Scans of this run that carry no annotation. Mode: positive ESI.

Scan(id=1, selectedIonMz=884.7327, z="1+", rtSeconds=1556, msms=[(184.073,100),(575.503,36),(573.488,11),(95.085,6)])

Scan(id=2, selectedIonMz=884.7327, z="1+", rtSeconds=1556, msms=[(575.544,100),(867.705,78),(573.525,33),(849.816,10),(601.689,5),(611.498,5)])

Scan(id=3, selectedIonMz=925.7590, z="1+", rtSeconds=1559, msms=[(925.752,100),(907.743,13),(908.657,12),(840.604,11),(865.826,11),(867.717,11),(879.656,7),(866.701,7),(906.889,6),(645.481,5),(619.439,4),(673.557,4),(837.874,4),(643.514,4),(691.513,4),(642.481,3),(620.561,3),(836.812,3),(646.553,3),(769.624,3),(647.442,3),(595.383,3)])

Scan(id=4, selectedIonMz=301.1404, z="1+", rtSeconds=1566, msms=[(283.254,100),(224.991,51),(245.133,51),(241.144,43),(145.044,28),(231.294,27),(168.195,16),(210.980,16),(191.224,14),(196.209,13),(193.132,13),(243.211,13),(155.113,12),(101.025,12),(189.159,9),(284.341,9),(242.134,7),(133.933,7),(257.057,6),(159.041,6),(282.276,6),(183.103,5)])

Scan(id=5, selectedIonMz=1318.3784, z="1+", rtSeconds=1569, msms=[(1144.096,100),(1256.235,99),(1274.710,96),(1261.237,91),(1259.215,90),(1301.210,89),(837.960,81),(1086.687,69),(997.628,66),(553.327,59),(1118.916,56),(343.181,37),(1197.625,21),(974.825,19)])

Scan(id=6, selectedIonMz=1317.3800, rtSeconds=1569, msms=[(1298.842,100),(1299.631,99),(963.936,92),(1250.114,70),(1231.953,69),(1228.286,65),(1085.857,64),(1027.224,64),(1233.129,62),(1140.052,56),(1091.349,52),(1169.357,45),(1019.115,40),(782.651,38),(783.675,37),(947.925,36),(1177.953,34),(1038.109,27),(612.417,27),(630.557,27),(1260.274,23),(1268.093,21)])

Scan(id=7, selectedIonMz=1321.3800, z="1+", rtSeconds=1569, msms=[(1304.050,100),(1302.929,87),(1268.675,71),(1278.212,68),(1178.821,49),(423.400,48),(1263.799,45),(1262.553,41),(1281.847,38),(1069.780,36),(731.359,35),(1288.798,33),(618.436,32),(836.774,32),(1158.920,31),(1177.395,31),(1286.316,29),(631.591,21),(1211.082,20),(371.156,20),(1268.025,18),(851.935,17)])

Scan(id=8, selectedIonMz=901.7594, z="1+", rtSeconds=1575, msms=[(883.806,100),(621.563,94),(884.780,61),(619.491,49),(842.649,41),(841.574,38),(597.523,36),(599.530,33),(595.515,29),(623.587,29),(547.504,25),(601.588,22),(843.770,20),(819.630,17),(622.478,17),(573.585,15),(882.882,15),(803.810,14),(620.501,14),(545.467,12),(646.485,12),(572.602,11)])

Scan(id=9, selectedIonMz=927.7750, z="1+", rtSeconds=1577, msms=[(184.073,100),(910.669,31),(645.480,20),(623.493,18),(646.477,13),(734.886,11),(573.769,11),(898.784,11),(245.248,10),(211.818,10),(274.148,9),(103.936,9)])

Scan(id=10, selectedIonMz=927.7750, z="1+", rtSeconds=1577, msms=[(910.827,100),(646.462,62),(647.518,55),(645.532,40),(867.674,39),(622.488,37),(909.986,33),(644.565,27),(621.658,24),(869.704,22),(623.606,20),(624.561,18),(620.579,16),(868.872,16),(909.000,14),(648.535,12),(892.034,9),(649.701,8),(600.655,7),(881.118,7),(769.697,7),(625.666,7)])

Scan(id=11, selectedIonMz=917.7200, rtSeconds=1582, msms=[(317.186,100),(635.479,46),(637.508,37),(623.519,34),(636.505,7),(318.164,6),(638.511,5),(624.526,5)])

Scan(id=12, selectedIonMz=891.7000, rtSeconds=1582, msms=[(891.709,100),(317.183,27),(635.507,13),(597.500,7),(611.436,6),(315.162,4),(609.528,3),(636.465,2),(318.143,2)])

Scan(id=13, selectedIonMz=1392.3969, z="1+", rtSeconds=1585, msms=[(1374.098,100),(1177.779,76),(1293.451,63),(420.290,55),(1375.128,52),(945.958,48),(1218.159,45),(823.387,43),(951.956,42),(1278.016,41),(1357.051,41),(1238.737,39),(1128.875,38),(1042.941,38),(1204.403,36),(987.808,33),(1272.311,30),(1318.319,29),(1306.802,25),(1294.648,14)])

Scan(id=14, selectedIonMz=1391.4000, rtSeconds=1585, msms=[(1373.601,100),(1374.285,73),(1331.364,68),(1314.940,64),(1231.434,51),(694.773,50),(1372.622,42),(1070.860,36),(1313.777,36),(1326.153,36),(514.197,35),(1166.463,32),(1332.303,30),(808.080,29),(1357.423,29),(1157.026,28),(1276.280,28),(1277.291,25),(1349.769,25),(1235.776,23),(1352.290,22),(1067.698,21)])

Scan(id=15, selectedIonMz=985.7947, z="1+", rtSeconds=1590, msms=[(900.671,100),(925.821,12),(927.814,5)])

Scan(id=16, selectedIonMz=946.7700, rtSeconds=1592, msms=[(929.796,100),(624.550,95),(600.536,78),(625.535,65),(928.806,47),(601.527,46),(599.533,40),(623.548,37),(648.533,24),(649.535,19),(337.263,14),(338.288,11),(598.535,11),(647.557,9),(911.806,8),(626.582,6),(650.530,5),(622.608,5),(627.610,4),(597.495,4),(339.259,4),(602.536,4)])

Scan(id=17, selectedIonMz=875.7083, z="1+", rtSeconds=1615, msms=[(875.702,100),(595.463,19),(597.456,18),(619.453,18),(621.477,7),(593.458,3),(596.434,2),(575.496,2),(598.453,2),(573.441,2),(620.486,2),(623.515,1)])

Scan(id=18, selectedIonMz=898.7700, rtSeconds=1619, msms=[(881.730,100),(601.516,20),(603.522,19),(602.535,18),(599.517,17),(600.521,16),(598.497,12),(880.757,12),(863.715,8)])

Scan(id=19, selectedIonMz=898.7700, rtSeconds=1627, msms=[(881.810,100),(576.590,85),(577.547,71),(575.595,33),(880.841,18),(625.539,17),(624.572,16),(601.560,10),(600.575,9),(863.797,7),(599.556,6),(623.610,5),(598.546,4),(287.241,4)])

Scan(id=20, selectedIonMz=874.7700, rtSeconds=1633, msms=[(857.785,100),(575.502,54),(603.517,50),(602.528,45),(576.504,40),(574.535,40),(577.501,40),(601.569,18),(573.521,12),(856.984,11),(839.764,11),(600.570,6)])

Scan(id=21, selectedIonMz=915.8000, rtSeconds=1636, msms=[(611.483,100),(645.488,84),(898.149,79),(635.644,76),(587.685,63),(633.656,49),(647.633,29),(616.566,24),(897.308,23),(576.662,21),(880.228,20),(673.662,20),(599.739,19),(597.620,19),(586.742,19),(659.611,19),(637.522,17),(583.662,16),(623.739,15),(898.937,14),(636.683,13),(585.486,12)])

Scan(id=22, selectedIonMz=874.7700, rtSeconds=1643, msms=[(857.699,100),(601.468,29),(577.497,28),(600.500,25),(576.494,22),(575.472,16),(579.570,11),(578.502,11),(839.687,10),(574.451,8),(599.487,6),(603.493,5),(602.471,4)])

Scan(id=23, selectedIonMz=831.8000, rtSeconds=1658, msms=[(572.554,100),(571.551,79),(525.478,37),(524.476,37),(570.547,22),(523.473,13),(225.221,6),(226.225,5),(95.085,4)])

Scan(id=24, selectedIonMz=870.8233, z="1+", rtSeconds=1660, msms=[(853.764,100),(852.789,68),(597.484,49),(599.552,47),(600.596,44),(573.751,38),(575.577,33),(588.612,32),(582.555,15),(835.687,13),(391.425,13),(590.745,12),(614.511,12),(812.351,11),(313.204,11),(824.613,10),(552.530,10),(605.592,9),(538.518,8),(613.416,8),(628.735,8),(570.526,8)])

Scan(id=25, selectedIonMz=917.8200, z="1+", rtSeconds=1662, msms=[(899.992,100),(647.529,94),(635.472,68),(613.626,50),(648.522,49),(636.584,42),(662.724,40),(603.633,38),(859.436,37),(576.984,31),(587.668,31),(902.597,29),(661.383,28),(690.620,27),(637.561,24),(652.623,20),(585.510,19),(756.374,18),(650.460,18),(326.223,17),(611.577,17),(640.771,17)])

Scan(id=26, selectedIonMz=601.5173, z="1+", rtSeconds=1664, msms=[(601.524,100),(319.275,59),(265.261,38),(545.523,36),(263.222,35),(527.492,32),(339.294,30),(245.237,16),(509.483,14),(337.272,14),(149.093,9),(247.269,9),(321.318,9),(583.605,8),(163.136,8),(135.098,7),(175.138,5),(177.135,5),(335.273,5),(301.262,4),(189.145,4),(161.152,4)])

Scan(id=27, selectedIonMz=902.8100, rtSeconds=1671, msms=[(885.881,100),(603.596,45),(602.605,36),(605.591,29),(604.602,25),(601.611,24),(867.884,12),(600.568,12),(629.618,10),(578.593,9),(628.634,8),(579.616,7),(884.981,7),(577.597,7),(607.677,5)])

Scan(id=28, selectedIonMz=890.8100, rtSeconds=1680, msms=[(873.815,100),(591.561,96),(603.543,86),(602.561,78),(590.545,73),(593.554,71),(592.570,64),(617.568,24),(589.581,23),(601.572,22),(605.545,20),(604.555,18),(855.751,16),(872.942,13),(616.589,12),(575.514,11),(577.520,9),(576.505,8),(588.535,6),(619.568,4),(578.592,4)])

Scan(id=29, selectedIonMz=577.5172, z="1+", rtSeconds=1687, msms=[(577.513,100),(265.210,46),(239.167,20),(313.236,12),(247.197,10),(321.240,8),(503.477,5),(135.020,4),(149.096,3),(137.082,3),(151.107,3),(221.195,2),(163.144,2),(123.133,2),(165.134,2)])

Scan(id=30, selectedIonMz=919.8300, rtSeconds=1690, msms=[(901.925,100),(637.584,85),(623.646,42),(590.599,32),(603.683,31),(639.580,28),(622.946,28),(649.692,24),(666.583,24),(650.536,23),(605.772,23),(581.425,22),(577.516,19),(663.621,17),(647.673,17),(861.677,16),(656.754,16),(857.482,15),(551.795,15),(640.738,14),(636.642,13),(664.676,13)])

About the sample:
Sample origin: Homo sapiens
Mass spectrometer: LTQ Velos ETD
Material: blood plasma
Clinical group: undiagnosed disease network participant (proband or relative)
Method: LC-MS/MS lipidomics positive mode
Project: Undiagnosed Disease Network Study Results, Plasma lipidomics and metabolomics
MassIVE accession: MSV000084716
